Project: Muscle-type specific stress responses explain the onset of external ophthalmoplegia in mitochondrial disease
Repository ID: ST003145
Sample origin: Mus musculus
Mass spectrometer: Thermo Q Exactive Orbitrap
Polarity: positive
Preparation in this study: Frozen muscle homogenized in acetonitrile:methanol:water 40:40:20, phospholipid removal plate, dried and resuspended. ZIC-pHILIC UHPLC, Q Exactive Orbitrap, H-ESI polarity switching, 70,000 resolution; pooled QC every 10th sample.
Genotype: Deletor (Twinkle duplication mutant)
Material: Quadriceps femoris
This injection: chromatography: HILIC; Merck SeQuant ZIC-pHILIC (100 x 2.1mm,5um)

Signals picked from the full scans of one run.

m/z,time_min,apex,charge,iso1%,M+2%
327.080,12.12,1.7e5,-,-,-
408.162,12.12,1.7e5,-,-,-
61.040,12.14,1.1e6,-,-,-
262.140,12.14,2.1e5,-,-,-
613.160,12.16,7.9e5,1,22,11
307.084,12.16,4.3e5,2,25,-
212.087,12.16,1.7e5,-,-,-
156.071,12.16,1.1e5,-,-,-
328.995,12.18,1.9e5,-,-,-
61.040,12.22,1.1e6,-,-,-
249.072,12.24,2.0e5,-,-,-
58.065,12.24,1.2e5,-,-,-
104.071,12.28,1.8e6,-,-,-
123.055,12.28,1.5e6,-,-,-
61.040,12.28,1.2e6,-,-,-
89.071,12.28,2.1e5,-,-,-
110.071,12.30,3.7e5,-,-,-
205.155,12.30,3.2e5,1,12,-
238.038,12.36,2.3e5,-,-,-
259.093,12.36,1.8e5,-,-,-
277.103,12.38,5.3e5,1,15,-
132.138,12.40,4.4e5,1,8,-
58.065,12.42,1.3e5,-,-,-
284.197,12.48,5.0e5,-,-,-
263.088,12.48,4.5e5,1,13,-
308.020,12.48,2.9e5,-,-,-
157.074,12.48,1.6e5,-,-,-
245.077,12.48,1.6e5,-,-,-
212.106,12.48,1.2e5,-,-,-
212.104,12.48,1.2e5,-,-,-
109.076,12.54,2.1e5,-,-,-
249.072,12.56,6.0e5,1,10,-
188.116,12.56,3.5e5,2,14,-
255.145,12.56,2.6e5,1,10,-
221.150,12.58,1.4e5,-,-,-
338.031,12.64,5.9e5,1,10,4
144.982,12.66,1.8e5,-,-,-
61.040,12.68,1.2e6,-,-,-
127.106,12.70,3.2e5,-,-,-
109.076,12.74,3.5e5,-,-,-
83.060,12.76,2.1e6,-,-,-
59.061,12.76,1.8e6,-,-,-
176.962,12.76,3.9e5,-,-,-
116.011,12.76,1.5e5,-,-,-
212.106,12.76,1.1e5,-,-,-
61.040,12.78,1.1e6,-,-,-
90.091,12.78,4.8e5,-,-,-
175.144,12.80,4.8e5,1,9,-
202.997,12.80,1.7e5,-,-,-
248.022,12.80,1.6e5,-,-,-
133.028,12.80,1.5e5,-,-,-
212.085,12.80,1.4e5,-,-,-
606.085,12.87,1.4e5,1,27,-
210.061,12.89,1.8e5,-,-,-
301.153,12.95,1.6e6,1,11,-
151.080,12.95,1.6e5,-,-,-
256.030,12.95,1.1e5,-,-,-
61.040,12.97,1.1e6,1,2,-
104.071,13.05,2.0e6,-,-,-
87.092,13.07,5.2e5,1,5,-
148.097,13.09,1.6e5,-,-,-
215.016,13.11,1.5e5,-,-,-
424.102,13.11,1.5e5,1,21,-
465.183,13.15,1.2e5,1,20,-
61.040,13.19,1.2e6,-,-,-
420.125,13.19,2.3e5,1,18,-
306.076,13.19,1.7e5,-,-,-
123.055,13.21,1.5e6,-,-,-
123.040,13.23,1.4e6,-,-,-
83.060,13.31,1.7e6,-,-,-
114.066,13.37,2.6e6,-,-,-
212.212,13.53,1.4e5,-,-,-
158.165,13.53,1.1e5,-,-,-
214.647,13.55,2.5e5,-,-,-
139.018,13.55,2.3e5,-,-,-
214.099,13.55,2.1e5,-,-,-
218.984,13.55,1.7e5,-,-,-
212.084,13.55,1.5e5,-,-,-
212.106,13.55,1.5e5,-,-,-
259.957,13.55,1.4e5,-,-,-
221.017,13.55,1.3e5,-,-,-
204.007,13.55,1.3e5,-,-,-
184.181,13.55,1.1e5,-,-,-
215.094,13.55,1.1e5,-,-,-
60.081,13.57,7.0e5,-,-,-
59.061,13.59,1.8e6,-,-,-
61.040,13.59,1.1e6,-,-,-
59.073,13.61,2.2e5,-,-,-
83.060,13.63,2.1e6,-,-,-
59.061,13.65,1.8e6,-,-,-
58.065,13.65,1.1e6,-,-,-
60.081,13.67,1.6e6,-,-,-
203.007,13.67,1.6e6,-,-,-
157.097,13.67,9.0e5,1,10,-
137.046,13.67,7.2e5,-,-,-
222.113,13.67,6.1e5,-,-,-
300.984,13.67,3.5e5,-,-,-
205.004,13.67,2.3e5,-,-,-
131.082,13.67,1.8e5,-,-,-
209.154,13.67,1.8e5,-,-,-
140.118,13.67,1.6e5,-,-,-
138.028,13.67,1.4e5,-,-,-
173.081,13.67,1.3e5,-,-,-
186.185,13.67,1.3e5,-,-,-
139.988,13.67,1.2e5,-,-,-
144.138,13.67,1.1e5,-,-,-
233.150,13.69,1.8e5,-,-,-
104.111,13.71,1.4e6,-,-,-
104.103,13.71,1.3e6,1,6,-
104.112,13.71,6.3e5,-,-,-
104.078,13.71,5.2e5,-,-,-
58.065,13.73,1.7e6,1,5,-
88.076,13.73,5.6e5,-,-,-
130.086,13.73,2.0e5,-,-,-
244.033,13.73,1.7e5,-,-,-
347.229,13.75,8.7e5,-,-,-
105.104,13.75,6.9e5,-,-,-
82.053,13.75,4.9e5,-,-,-
59.073,13.75,3.3e5,-,-,-
414.884,13.75,2.6e5,-,-,-
357.934,13.75,2.3e5,1,16,22
86.060,13.77,2.6e5,-,-,-
105.074,13.77,1.2e5,-,-,-
60.081,13.79,1.6e6,1,4,-
104.136,13.79,5.7e5,-,-,-
104.077,13.79,3.3e5,-,-,-
104.120,13.79,1.3e5,-,-,-
61.040,13.81,1.2e6,1,2,-
191.139,13.81,5.8e5,1,9,-
369.250,13.81,1.9e5,-,-,-
86.096,13.81,1.8e5,-,-,-
185.129,13.81,1.4e5,-,-,-
83.060,13.82,2.5e6,-,-,-
348.232,13.82,1.1e5,-,-,-
228.171,13.86,3.9e5,-,-,-
340.223,13.86,2.4e5,1,20,-
229.155,13.86,1.6e5,-,-,-
183.149,13.86,1.4e5,-,-,-
116.071,13.88,1.1e6,-,-,-
123.055,13.94,1.5e6,-,-,-
116.071,13.94,1.4e6,-,-,-
90.055,13.94,9.4e5,-,-,-
70.065,13.94,3.4e5,-,-,-
104.071,13.96,1.4e6,-,-,-
115.087,13.96,5.5e5,-,-,-
177.087,13.96,3.3e5,-,-,-
218.150,13.96,3.0e5,-,-,-
265.112,13.96,1.1e5,-,-,-
124.041,13.98,2.6e5,-,-,-
59.061,14.04,1.8e6,-,-,-
61.040,14.04,1.3e6,-,-,-
212.087,14.04,1.0e5,-,-,-
156.077,14.14,2.4e6,-,-,-
231.969,14.14,1.9e5,-,-,-
123.055,14.18,1.2e6,-,-,-
76.076,14.18,3.4e5,-,-,-
134.118,14.24,1.3e5,-,-,-
82.053,14.26,3.7e5,-,-,-
180.105,14.26,1.8e5,-,-,-
260.997,14.26,1.1e5,-,-,-
212.106,14.26,1.1e5,-,-,-
161.129,14.42,1.4e6,1,8,-
189.135,14.42,1.1e6,1,7,-
82.053,14.42,3.9e5,-,-,-
83.060,14.50,1.7e6,-,-,-
59.061,14.52,1.7e6,-,-,-
104.071,14.56,1.7e6,-,-,-
112.087,14.58,7.0e5,-,-,-
193.132,14.68,3.3e5,-,-,-
112.087,14.72,2.0e6,-,-,-
147.113,14.82,6.0e5,-,-,-
123.040,14.86,2.2e6,-,-,-
83.060,14.86,2.1e6,-,-,-
104.071,14.86,1.8e6,-,-,-
164.067,14.88,6.4e5,-,-,-
257.153,14.88,4.4e5,-,-,-
84.081,14.88,2.6e5,-,-,-
300.646,14.88,2.2e5,2,24,-
212.104,14.88,1.7e5,-,-,-
164.128,14.88,1.6e5,-,-,-
181.031,14.88,1.4e5,-,-,-
291.640,14.88,1.1e5,2,35,-
229.155,14.94,2.2e5,-,-,-
246.171,14.94,2.2e5,-,-,-
59.061,14.98,1.8e6,-,-,-
290.171,14.98,1.3e5,-,-,-
84.081,15.00,2.5e6,1,6,-
123.055,15.00,1.6e6,-,-,-
61.040,15.00,1.4e6,-,-,-
123.594,15.00,5.4e5,-,-,-
137.046,15.00,5.3e5,-,-,-
95.060,15.00,4.3e5,1,6,-
247.179,15.00,3.1e5,-,-,-
60.045,15.00,2.4e5,-,-,-
195.088,15.00,2.3e5,-,-,-
58.065,15.00,2.2e5,-,-,-
104.071,15.02,1.6e6,-,-,-
131.090,15.02,1.3e6,1,9,-
82.053,15.02,5.2e5,-,-,-
102.091,15.02,3.1e5,-,-,-
413.165,15.02,2.3e5,-,-,-
212.085,15.02,1.8e5,-,-,-
56.050,15.02,1.7e5,-,-,-
340.190,15.02,1.5e5,-,-,-
315.188,15.04,5.3e5,1,22,15
128.071,15.04,2.5e5,1,11,-
99.092,15.04,1.2e5,-,-,-
293.218,15.05,1.4e6,1,14,-
358.201,15.07,2.1e6,1,14,4
147.107,15.07,3.7e5,-,-,-
207.092,15.07,1.2e5,-,-,-
147.108,15.09,4.5e5,-,-,-
148.110,15.09,3.4e5,1,6,-
130.082,15.09,1.6e5,-,-,-
147.065,15.09,1.2e5,-,-,-
194.085,15.11,2.7e6,-,-,-
203.223,15.11,1.0e6,1,11,-
129.102,15.11,9.5e5,1,11,-
169.095,15.11,4.4e5,-,-,-
113.090,15.11,3.6e5,-,-,-
147.119,15.11,3.6e5,-,-,-
210.109,15.11,3.4e5,1,10,60
241.130,15.11,1.8e5,-,-,-
149.117,15.11,1.8e5,-,-,-
130.091,15.11,1.6e5,-,-,-
213.094,15.11,1.4e5,-,-,-
148.119,15.11,1.3e5,-,-,-
168.069,15.11,1.2e5,-,-,-
83.060,15.13,1.9e6,-,-,-
300.690,15.13,2.8e5,2,28,-
251.135,15.13,2.5e5,1,18,-
60.056,15.13,1.8e5,-,-,-
196.081,15.13,1.2e5,-,-,-
267.059,15.17,3.1e5,-,-,-
147.108,15.19,2.1e5,-,-,-
365.036,15.27,1.2e5,-,-,-
104.071,15.33,1.5e6,-,-,-
83.060,15.35,1.6e6,-,-,-
61.040,15.35,1.3e6,1,2,-
141.051,15.41,3.7e5,-,-,-
166.065,15.41,1.1e5,-,-,-
83.060,15.57,2.0e6,-,-,-
59.061,15.57,2.0e6,-,-,-
61.040,15.57,1.4e6,-,-,-
69.045,15.57,3.2e5,-,-,-
175.110,15.59,2.7e5,-,-,-
158.093,15.61,1.2e6,-,-,-
175.108,15.61,1.2e5,-,-,-
90.055,15.63,6.1e5,-,-,-
132.077,15.63,5.2e5,-,-,-
175.129,15.63,2.9e5,-,-,-
60.056,15.63,1.3e5,-,-,-
238.115,15.67,5.2e5,1,12,-
235.098,15.67,1.3e5,-,-,-
336.092,15.67,1.2e5,-,-,-
219.109,15.69,2.4e6,1,7,-
158.093,15.69,1.8e6,1,7,-
176.117,15.69,9.9e5,1,6,3
386.207,15.69,8.1e5,1,14,4
203.223,15.69,4.0e5,1,11,-
349.231,15.69,3.4e5,-,-,-
197.101,15.69,2.4e5,-,-,-
371.200,15.69,1.3e5,-,-,-
130.098,15.71,5.2e5,1,7,-
127.098,15.71,1.8e5,-,-,-
59.061,15.73,1.7e6,-,-,-
175.127,15.73,5.5e5,-,-,-
70.065,15.73,3.9e5,-,-,-
175.183,15.73,1.3e5,-,-,-
175.059,15.73,1.2e5,-,-,-
393.042,15.73,1.1e5,-,-,-
100.112,15.75,1.3e5,-,-,-
295.066,15.77,1.8e5,-,-,-
83.061,15.85,1.3e6,-,-,-
132.077,15.85,5.2e5,-,-,-
139.018,15.85,2.6e5,-,-,-
300.984,15.95,1.7e5,-,-,-
112.087,15.99,2.0e6,-,-,-
114.066,16.01,2.7e6,-,-,-
104.071,16.01,1.3e6,-,-,-
83.061,16.01,1.1e6,-,-,-
81.045,16.01,1.6e5,-,-,-
59.061,16.03,1.6e6,-,-,-
203.007,16.13,1.1e6,1,12,-
166.046,16.13,3.2e5,-,-,-
260.997,16.13,1.7e5,-,-,-
218.984,16.13,1.5e5,-,-,-
176.962,16.13,1.3e5,-,-,-
137.046,16.20,4.3e5,-,-,-
189.135,16.20,2.2e5,-,-,-
212.085,16.22,1.2e5,-,-,-
59.061,16.28,1.5e6,-,-,-
221.017,16.28,1.5e5,-,-,-
104.071,16.30,1.4e6,-,-,-
205.005,16.32,1.4e5,-,-,-
255.098,16.38,5.2e5,-,-,-
114.066,16.46,2.5e6,-,-,-
259.957,16.50,1.1e5,-,-,-
143.040,16.54,4.9e5,-,-,-
59.061,16.56,1.4e6,-,-,-
112.087,16.56,9.7e5,-,-,-
59.061,16.68,1.4e6,-,-,-
137.071,16.80,8.3e5,-,-,-
59.061,17.04,1.4e6,-,-,-
61.040,17.04,1.3e6,-,-,-
112.087,17.04,7.8e5,-,-,-
141.051,17.16,4.6e5,-,-,-
74.095,17.18,2.1e5,-,-,-
114.066,17.26,2.5e6,-,-,-
104.071,17.26,1.4e6,-,-,-
123.055,17.26,1.4e6,-,-,-
83.060,17.26,1.0e6,-,-,-
61.040,17.28,1.2e6,-,-,-
59.061,17.46,1.5e6,-,-,-
83.060,17.50,9.8e5,-,-,-
123.040,17.66,1.9e6,-,-,-
123.055,17.66,1.6e6,-,-,-
104.071,17.66,1.6e6,-,-,-
61.040,17.66,1.3e6,-,-,-
83.060,17.66,1.1e6,-,-,-
90.055,17.66,6.6e5,1,4,-
143.040,17.66,6.4e5,-,-,-
136.022,17.66,4.4e5,-,-,-
141.051,17.66,4.3e5,-,-,-
199.990,17.66,1.3e5,-,-,-
104.071,17.76,1.3e6,-,-,-
123.040,17.90,1.9e6,-,-,-
59.061,17.92,1.4e6,-,-,-
83.060,17.92,1.1e6,-,-,-
58.065,17.92,1.1e5,-,-,-
123.055,17.94,1.5e6,-,-,-
104.071,17.94,1.4e6,-,-,-
59.061,18.00,1.4e6,-,-,-
139.123,18.04,5.5e5,-,-,-
198.001,18.04,2.1e5,-,-,-
212.106,18.04,1.3e5,-,-,-
59.061,18.22,1.5e6,-,-,-
123.055,18.22,1.5e6,-,-,-
104.071,18.22,1.3e6,-,-,-
141.051,18.22,4.0e5,-,-,-
212.104,18.22,1.5e5,-,-,-
212.085,18.22,1.4e5,-,-,-
212.087,18.28,1.4e5,-,-,-
59.061,18.30,1.6e6,-,-,-
61.040,18.42,1.4e6,-,-,-
104.071,18.42,1.0e6,-,-,-
59.061,18.58,1.6e6,-,-,-
61.040,18.64,1.3e6,-,-,-
123.055,18.76,1.6e6,-,-,-
61.040,18.76,1.5e6,-,-,-
104.071,18.76,1.4e6,-,-,-
160.076,18.78,1.3e5,-,-,-
139.123,18.84,4.7e5,-,-,-
61.040,18.98,1.4e6,-,-,-
59.061,19.00,1.4e6,-,-,-
123.055,19.20,1.5e6,-,-,-
104.071,19.20,1.4e6,-,-,-
83.060,19.20,7.3e5,-,-,-
90.055,19.20,5.5e5,-,-,-
139.123,19.20,4.9e5,-,-,-
143.040,19.22,7.5e5,-,-,-
201.030,19.40,1.2e5,-,-,-
104.071,19.44,1.2e6,-,-,-
61.040,19.50,1.5e6,-,-,-
83.060,19.50,8.1e5,-,-,-
104.071,19.52,1.5e6,-,-,-
119.040,19.52,6.8e5,-,-,-
141.051,19.56,4.6e5,-,-,-
61.040,19.66,1.5e6,-,-,-
104.071,19.68,1.4e6,-,-,-
83.060,19.68,7.7e5,-,-,-
61.040,19.76,1.4e6,-,-,-
197.017,19.84,2.1e5,-,-,-
212.087,19.84,1.3e5,-,-,-
212.106,19.84,1.3e5,-,-,-
247.984,19.84,1.2e5,-,-,-
143.040,19.92,7.3e5,-,-,-
123.040,19.94,2.1e6,-,-,-
97.991,19.94,2.0e5,-,-,-
59.061,20.02,1.5e6,-,-,-
59.061,20.08,1.8e6,-,-,-
104.071,20.32,1.3e6,-,-,-
83.060,20.32,7.6e5,-,-,-
143.040,20.32,4.5e5,-,-,-
82.014,20.32,2.3e5,-,-,-
123.041,20.34,2.0e6,1,4,16
61.040,20.34,1.6e6,-,-,-
74.060,20.34,5.2e5,-,-,-
141.051,20.34,4.4e5,-,-,-
139.018,20.34,3.0e5,-,-,-
124.041,20.34,2.4e5,-,-,-
181.031,20.34,2.3e5,-,-,-
84.045,20.34,1.3e5,-,-,-
144.066,20.34,1.0e5,-,-,-
137.046,20.44,3.1e5,-,-,-
270.148,20.44,1.4e5,-,-,-
139.123,20.46,6.6e5,1,8,-
69.045,20.46,2.9e5,-,-,-
223.064,20.46,1.5e5,-,-,-
215.094,20.46,1.3e5,-,-,-
